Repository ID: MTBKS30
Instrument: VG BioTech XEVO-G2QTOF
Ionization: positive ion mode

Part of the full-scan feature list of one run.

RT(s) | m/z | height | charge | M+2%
202 | 504.269 | 6.4e2 | 1 | -
202 | 384.184 | 4.8e2 | - | -
203 | 197.116 | 5.7e2 | - | -
203 | 153.126 | 4.8e2 | - | -
203 | 158.957 | 7.9e2 | - | -
203 | 251.130 | 4.5e2 | - | -
203 | 435.161 | 4.4e2 | - | -
203 | 377.150 | 3.8e2 | - | -
203 | 181.049 | 7.9e2 | - | -
203 | 492.245 | 7.6e2 | - | -
203 | 248.090 | 7.1e2 | - | -
203 | 157.048 | 3.8e2 | - | -
203 | 498.219 | 6.5e2 | - | -
203 | 193.071 | 6.3e2 | - | -
204 | 449.045 | 7.7e2 | - | -
204 | 469.222 | 5.2e2 | - | -
204 | 356.105 | 5.2e2 | - | -
204 | 329.112 | 5.0e2 | 1 | -
204 | 400.159 | 4.2e2 | - | -
204 | 449.039 | 7.6e2 | - | -
205 | 955.289 | 4.3e2 | 1 | -
205 | 471.230 | 8.1e2 | - | -
205 | 329.109 | 7.4e2 | - | -
205 | 957.297 | 6.9e2 | - | -
205 | 546.254 | 4.5e2 | - | -
205 | 955.303 | 4.8e2 | - | -
205 | 500.237 | 4.2e2 | - | -
205 | 502.221 | 3.9e2 | 1 | -
205 | 391.042 | 7.1e2 | - | -
205 | 498.232 | 4.1e2 | - | -
205 | 384.106 | 4.6e2 | - | -
205 | 957.317 | 3.9e2 | - | -
206 | 449.045 | 5.8e2 | - | -
206 | 391.050 | 3.9e2 | - | -
206 | 601.205 | 7.4e2 | - | -
206 | 169.048 | 4.3e2 | - | -
206 | 250.129 | 5.2e2 | - | -
206 | 177.057 | 3.8e2 | - | -
206 | 179.070 | 1.1e3 | - | -
206 | 341.139 | 8.6e2 | - | -
